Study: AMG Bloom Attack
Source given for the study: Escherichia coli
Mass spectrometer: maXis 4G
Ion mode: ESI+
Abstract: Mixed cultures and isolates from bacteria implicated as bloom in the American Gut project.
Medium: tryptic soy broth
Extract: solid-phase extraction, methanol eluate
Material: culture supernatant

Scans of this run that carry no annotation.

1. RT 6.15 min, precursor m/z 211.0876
strong (>30%): 211.088
medium (5-30%): 86.072 98.032
weak (<5%): 83.039 84.056 84.941 87.076 97.028 99.040 114.058 115.062 130.031 138.091 139.093 150.034 153.025 154.024 154.041 155.034 167.110 183.098 185.113

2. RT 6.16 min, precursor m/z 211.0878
strong (>30%): 211.088
medium (5-30%): 86.073 154.035 183.094
weak (<5%): 98.033 114.058 123.070 126.092 138.106 140.101 148.969 152.036 155.114 165.074 166.070 194.065 209.077

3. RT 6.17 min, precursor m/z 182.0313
strong (>30%): 182.031
medium (5-30%): 120.990 125.022 138.077 138.097 140.036 153.096 155.075 156.085 158.049 160.009 164.027 165.027 169.003
weak (<5%): 138.021 148.882

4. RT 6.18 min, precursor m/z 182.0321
strong (>30%): 182.031
medium (5-30%): 111.038 121.046 122.008 125.042 126.043 136.043 152.053 153.097 155.080 155.106 164.028 165.057 176.031

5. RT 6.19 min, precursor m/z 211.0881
strong (>30%): 211.090
medium (5-30%): 86.073 98.032 138.093 154.033 155.111
weak (<5%): 82.004 86.034 98.014 99.061 114.021 114.058 115.068 125.037 126.049 126.092 139.089 156.113 164.966 167.112 183.100 184.102

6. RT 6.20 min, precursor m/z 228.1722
strong (>30%): 228.173
medium (5-30%): 86.079 125.037 181.050 182.052
weak (<5%): 114.100 117.917 126.105 145.902 150.920 169.052 181.918 182.086 199.121 209.101 211.042 211.059 212.039 221.087

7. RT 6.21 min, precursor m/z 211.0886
strong (>30%): 211.089
medium (5-30%): 86.073 98.030 114.060 154.033
weak (<5%): 87.076 99.038 113.010 126.079 130.002 138.086 139.091 141.062 155.036 155.110 165.059 167.104 169.041 183.098 184.975 193.070 209.072

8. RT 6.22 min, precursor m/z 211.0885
strong (>30%): 211.089
medium (5-30%): 86.072 98.033 154.032
weak (<5%): 87.075 108.009 114.060 138.095 140.104 155.040 155.107 156.095 157.987 167.115 168.058 183.099

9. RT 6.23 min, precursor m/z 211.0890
strong (>30%): 211.088
medium (5-30%): 86.072 98.032 138.091 183.102
weak (<5%): 85.969 98.070 125.039 130.965 140.104 149.922 154.032 155.036 156.115 165.098

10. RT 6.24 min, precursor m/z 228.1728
strong (>30%): 228.172
medium (5-30%): 181.051
weak (<5%): 83.062 86.070 95.058 109.070 113.037 125.035 145.913 149.981 154.120 161.015 162.920 163.914 169.052 171.077 180.938 181.925 183.143 187.909 199.126 210.162

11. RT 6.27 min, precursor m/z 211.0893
strong (>30%): 211.089
medium (5-30%): 86.073 98.034 154.032 183.104
weak (<5%): 114.061 115.067 127.040 136.942 141.071 144.979 151.025 153.061 155.037 155.121 161.967 168.874 169.029 169.092 185.117 195.067 196.194

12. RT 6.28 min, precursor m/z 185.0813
strong (>30%): 185.078
medium (5-30%): 83.027 86.075 112.083 114.004 117.927 117.947 124.073 132.933 143.023 143.920 146.062 152.028 157.090 160.969 161.926 161.966 166.063 168.993 170.904 181.908 182.086

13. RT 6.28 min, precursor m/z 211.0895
strong (>30%): 211.090
medium (5-30%): 86.072 98.034 154.033
weak (<5%): 110.028 114.059 115.062 120.050 123.082 125.038 138.090 152.019 167.017 168.095 170.853 176.028 179.069 183.100 193.020 194.061

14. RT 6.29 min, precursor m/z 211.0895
strong (>30%): 211.090
medium (5-30%): 86.074
weak (<5%): 84.059 87.069 98.033 98.049 99.037 100.048 114.061 121.932 138.094 139.090 141.068 143.961 148.066 154.036 155.111 177.804 183.104 184.098 197.064

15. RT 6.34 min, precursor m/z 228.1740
strong (>30%): 228.174
medium (5-30%): 83.063 134.927 142.046 181.049
weak (<5%): 84.049 86.074 97.076 115.065 123.043 125.032 140.112 153.914 181.926 185.942 186.939 191.112 199.033 210.176 211.075 211.163

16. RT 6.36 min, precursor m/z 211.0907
strong (>30%): 211.090
medium (5-30%): 86.073 98.033 114.063 154.033 183.102
weak (<5%): 99.036 127.054 128.039 138.098 148.979 155.116 164.888 168.033 173.927 188.956 209.082

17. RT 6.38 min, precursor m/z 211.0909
strong (>30%): 211.091
medium (5-30%): 86.074 154.036 183.103
weak (<5%): 87.076 98.029 112.999 114.062 115.065 125.032 138.091 148.978 153.025 155.119 166.086 184.107

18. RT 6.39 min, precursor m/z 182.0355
strong (>30%): 182.036
medium (5-30%): 100.017 114.064 120.038 136.041 138.032 148.032 150.935 151.050 151.088 153.097 154.103 155.095 156.082 163.046 164.027

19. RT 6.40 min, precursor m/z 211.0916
strong (>30%): 211.092
medium (5-30%): 86.075 98.034 154.034 183.107
weak (<5%): 82.921 85.988 87.080 95.065 114.061 115.066 125.040 126.010 126.037 130.970 138.085 140.114 148.964 163.043 166.099 167.115 169.048

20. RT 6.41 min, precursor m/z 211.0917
strong (>30%): 211.092
medium (5-30%): 86.072 98.035 138.094 183.100
weak (<5%): 79.034 84.941 87.079 114.063 127.056 139.050 151.001 154.039 155.103 182.047 187.020

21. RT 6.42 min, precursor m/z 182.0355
strong (>30%): 182.035
medium (5-30%): 87.033 104.032 110.042 121.071 125.930 126.025 133.038 140.026 146.022 153.096 155.082 155.117 165.020 165.057 167.034
weak (<5%): 123.084

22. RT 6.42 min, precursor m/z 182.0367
strong (>30%): 153.100 182.036
medium (5-30%): 111.061 127.092 133.043 136.068 140.036 141.916 147.085 151.109 153.061 154.066 154.105 155.077 164.028 166.067 169.016 170.023 170.964
weak (<5%): 173.153

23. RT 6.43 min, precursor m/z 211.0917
strong (>30%): 211.093
medium (5-30%): 86.073 98.035 183.105
weak (<5%): 87.073 100.049 113.015 127.055 138.095 139.091 140.109 147.054 153.006 154.032 155.115 168.099 184.103 196.864

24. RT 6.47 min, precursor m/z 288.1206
strong (>30%): 86.073 116.039
medium (5-30%): 85.999 88.053 105.049 110.053 113.042 125.082 127.052 171.069 175.077 178.087 212.824 214.077 220.954 223.101 224.103 249.830 251.090 255.040 269.058 277.863

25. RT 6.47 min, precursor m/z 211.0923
strong (>30%): 211.092
medium (5-30%): 86.074 98.033 114.062 154.038 183.105
weak (<5%): 88.086 99.041 113.044 127.053 138.094 139.103 140.108 141.049 152.085 155.036 155.111 156.092 156.121 157.080 167.116 194.074

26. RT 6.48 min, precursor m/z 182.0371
strong (>30%): 182.036
medium (5-30%): 86.075 123.064 127.097 138.043 140.916 152.918 153.094 155.077 156.095 165.039 177.908
weak (<5%): 89.882

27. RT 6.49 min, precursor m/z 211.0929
strong (>30%): 211.093
medium (5-30%): 86.074 98.035 183.104
weak (<5%): 87.077 97.038 98.072 112.002 114.068 126.062 138.092 140.109 152.026 153.027 154.036 155.121 166.108 166.963 167.069 167.113 168.036 184.110

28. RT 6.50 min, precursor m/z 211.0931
strong (>30%): 211.093
medium (5-30%): 86.074 154.038 183.106
weak (<5%): 87.076 98.034 99.040 113.067 114.065 125.959 127.055 138.095 139.117 155.117 156.038 157.988 164.033 166.071 169.030 181.026 184.106 194.065

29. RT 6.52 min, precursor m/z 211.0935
strong (>30%): 211.093
medium (5-30%): 86.075
weak (<5%): 98.034 100.981 111.035 114.031 114.064 137.079 138.093 153.063 154.007 154.036 155.041 155.117 156.119 165.034 165.101 168.097 169.059 183.104 184.105 191.168

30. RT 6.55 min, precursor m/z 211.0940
strong (>30%): 211.094
medium (5-30%): 86.075 154.040
weak (<5%): 83.065 94.041 98.020 98.037 127.058 130.951 133.938 138.096 153.024 155.041 155.095 155.120 167.036 168.102 171.144 183.099 185.039 185.118 195.078

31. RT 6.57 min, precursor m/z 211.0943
strong (>30%): 211.094
medium (5-30%): 86.076 138.094 154.036 183.108
weak (<5%): 87.078 98.036 114.056 115.067 117.920 125.037 127.059 140.106 153.031 166.083 186.032 195.063

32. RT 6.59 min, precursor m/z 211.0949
strong (>30%): 211.095
medium (5-30%): 86.075 154.036
weak (<5%): 87.077 98.038 99.043 114.026 114.066 115.018 127.045 138.071 138.097 140.107 153.030 155.047 155.119 156.118 180.035 183.107 192.030 194.074

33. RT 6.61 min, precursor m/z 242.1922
strong (>30%): 242.191
medium (5-30%): 81.052 83.061 84.062 91.032 110.048 115.026 119.055 120.058 138.022 141.042 154.036 167.030 170.059 197.090 201.991 225.071
weak (<5%): 201.097

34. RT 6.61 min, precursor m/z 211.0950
strong (>30%): 211.095
medium (5-30%): 86.076 98.036 154.034 183.108
weak (<5%): 80.928 87.077 97.005 99.037 105.048 113.044 114.069 115.065 138.095 139.104 140.111 155.119 167.984 175.014 184.105 185.073 194.086

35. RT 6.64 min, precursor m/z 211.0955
strong (>30%): 211.096
medium (5-30%): 86.075 98.036 154.037
weak (<5%): 80.034 82.049 87.079 100.049 114.065 127.052 140.109 146.063 155.044 155.119 166.975 183.106 184.093 185.028 185.132 194.071

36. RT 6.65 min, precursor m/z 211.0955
strong (>30%): 211.096
medium (5-30%): 86.075 183.106
weak (<5%): 98.037 99.037 114.066 115.069 117.055 125.039 138.094 139.093 149.042 153.029 154.036 155.118 156.094 167.120 184.117 185.029 185.120 185.139 194.073

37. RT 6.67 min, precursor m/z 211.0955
strong (>30%): 211.096
medium (5-30%): 86.075 98.036 154.038 183.107
weak (<5%): 87.076 114.044 114.062 125.040 125.055 127.057 130.966 138.093 153.034 155.118 165.104 166.086 167.084 194.062 195.047

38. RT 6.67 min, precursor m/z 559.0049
strong (>30%): 559.004
weak (<5%): 120.051 136.042 199.098 217.070 223.019 225.003 225.994 226.993 270.916 299.097 300.993 354.988 355.989 356.990 357.985 360.107 371.045 373.023 374.010 472.138 535.066

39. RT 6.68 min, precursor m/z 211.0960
strong (>30%): 211.096
medium (5-30%): 86.076 154.037
weak (<5%): 98.038 114.056 127.043 127.079 138.067 138.093 153.030 155.120 156.134 158.064 166.083 167.113 168.110 177.004 183.093 184.013 197.077

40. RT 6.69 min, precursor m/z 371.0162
strong (>30%): 91.037 268.917 284.945 298.993 354.989
medium (5-30%): 162.867 167.017 222.976 224.990 240.896 248.930 266.939 267.937 269.916 278.912 282.967 283.962 285.943 286.949 302.948 355.988 356.987

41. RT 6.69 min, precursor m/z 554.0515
strong (>30%): 223.012 224.992 298.993 354.990 371.016 372.018
medium (5-30%): 190.957 206.984 208.963 224.015 225.992 226.973 266.940 268.919 280.985 282.969 284.945 297.014 299.992 355.991 356.986 373.009

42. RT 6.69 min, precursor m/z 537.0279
strong (>30%): 223.013 224.992 284.946 298.995 354.989 355.991 371.017
medium (5-30%): 149.012 167.018 208.964 224.013 225.994 226.971 266.940 268.915 282.965 285.945 297.015 299.997 356.987 372.017 373.003

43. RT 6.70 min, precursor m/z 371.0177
strong (>30%): 91.035 268.918 284.945 354.989 355.988
medium (5-30%): 75.028 149.012 167.018 178.926 224.994 266.939 267.937 269.918 282.968 285.946 286.944 298.993 302.951 303.955 356.987
weak (<5%): 109.041 300.995

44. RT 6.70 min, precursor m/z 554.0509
strong (>30%): 223.014 224.992 298.995 354.988 371.018
medium (5-30%): 167.015 206.986 208.965 224.014 225.992 226.975 266.938 268.917 280.989 282.965 284.945 297.016 299.994 355.989 356.985 372.016 373.009

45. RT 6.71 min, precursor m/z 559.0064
strong (>30%): 559.006
medium (5-30%): 356.989
weak (<5%): 190.960 208.964 223.013 224.012 225.000 225.995 226.990 280.985 284.947 298.023 299.004 299.994 300.992 354.988 355.988 357.991 371.012 372.017 373.020 374.019

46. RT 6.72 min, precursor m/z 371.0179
strong (>30%): 91.035 284.946 285.946 354.990
medium (5-30%): 75.025 92.038 149.011 167.018 168.992 224.994 226.971 266.938 268.916 282.969 283.969 286.942 298.995 299.993 300.991 302.945 355.991 356.969

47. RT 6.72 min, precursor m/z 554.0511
strong (>30%): 223.013 224.992 298.994 354.991 371.018
medium (5-30%): 91.036 206.987 224.013 225.995 226.970 266.942 268.918 282.971 284.946 285.944 297.016 299.992 300.998 355.990 356.991 372.018 373.011

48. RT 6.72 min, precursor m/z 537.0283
strong (>30%): 223.012 224.992 284.947 298.993 354.991 371.020
medium (5-30%): 206.990 208.967 224.011 225.995 226.970 266.939 267.938 280.984 285.943 286.947 297.014 355.988 356.991 372.021 373.003 428.996

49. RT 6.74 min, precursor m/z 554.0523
strong (>30%): 223.013 224.993 298.990 354.989 371.017 372.023
medium (5-30%): 129.037 166.039 186.032 186.095 197.078 208.955 215.090 226.968 229.090 264.954 269.916 284.954 299.995 356.955 356.987 551.503

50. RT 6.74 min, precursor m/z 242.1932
strong (>30%): 242.195
medium (5-30%): 84.070 86.066 99.093 109.076 115.049 120.049 128.044 128.066 129.025 152.119 153.030 154.039 172.073 182.830 189.071 197.076 210.846 216.018 224.110 225.072
weak (<5%): 239.858

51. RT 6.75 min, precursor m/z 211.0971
strong (>30%): 211.097
medium (5-30%): 86.076
weak (<5%): 87.081 98.036 99.042 114.066 115.069 128.043 131.031 138.094 139.093 152.035 152.067 154.042 155.119 157.005 166.081 167.116 183.109 192.059 194.081

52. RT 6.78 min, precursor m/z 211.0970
strong (>30%): 211.097
medium (5-30%): 86.076 98.037 127.061 154.037
weak (<5%): 81.015 83.065 87.084 126.097 127.101 138.096 149.140 171.073 183.107 184.111 185.120 194.075

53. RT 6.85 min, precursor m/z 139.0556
strong (>30%): 139.055
medium (5-30%): 82.925 98.932 121.052 122.875 122.980

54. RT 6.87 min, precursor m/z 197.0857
strong (>30%): 197.086
medium (5-30%): 98.037 154.042 169.098
weak (<5%): 100.051 111.999 124.077 129.064 137.017 137.071 139.951 141.093 153.051 156.041 178.095 181.115 192.092

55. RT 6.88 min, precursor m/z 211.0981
strong (>30%): 211.098
medium (5-30%): 86.077 98.038 183.110
weak (<5%): 87.078 99.044 111.916 114.066 123.064 126.100 140.102 154.039 155.052 166.080 169.061 189.935 193.105

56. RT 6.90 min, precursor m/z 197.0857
strong (>30%): 197.086
medium (5-30%): 154.038 169.097
weak (<5%): 98.037 119.022 124.086 140.967 141.101 152.066 153.928 171.111 172.902 180.015

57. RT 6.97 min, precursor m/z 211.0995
strong (>30%): 211.100
medium (5-30%): 86.076 98.038 154.042 183.110
weak (<5%): 100.053 114.064 127.059 129.075 130.975 137.038 138.098 139.107 150.095 151.093 153.033 154.011 155.044 156.124 170.971 194.073 209.076

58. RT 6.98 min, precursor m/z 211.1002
strong (>30%): 211.099
medium (5-30%): 86.077
weak (<5%): 96.058 98.039 111.030 113.083 114.029 114.069 115.021 125.047 127.057 132.955 138.098 148.061 168.922 171.077 183.115 192.102 193.056 194.081 194.235 209.084

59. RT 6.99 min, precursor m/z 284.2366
strong (>30%): 284.236
medium (5-30%): 97.042 127.059 140.088 142.065 172.136 177.111 199.129 201.017 223.160 256.829 264.116
weak (<5%): 245.077

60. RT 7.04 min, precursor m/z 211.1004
strong (>30%): 211.100
medium (5-30%): 86.077 98.039 154.041 183.116
weak (<5%): 87.082 112.007 113.048 114.064 137.070 138.025 138.075 138.101 152.037 153.034 155.044 155.122 166.098 167.118 168.100 168.140 185.118

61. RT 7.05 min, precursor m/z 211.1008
strong (>30%): 211.100
medium (5-30%): 86.076 98.038 154.040 183.112
weak (<5%): 87.081 113.045 114.067 137.045 138.095 140.114 141.118 154.938 155.050 166.086 185.121 194.086

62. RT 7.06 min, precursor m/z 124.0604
strong (>30%): 124.062
medium (5-30%): 106.050 115.936
weak (<5%): 116.949

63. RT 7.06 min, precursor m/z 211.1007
strong (>30%): 211.101
medium (5-30%): 86.078 114.067
weak (<5%): 83.066 98.040 118.943 124.084 135.088 138.094 139.100 141.069 153.033 154.038 155.091 155.121 156.023 166.088 167.087 183.114 185.123
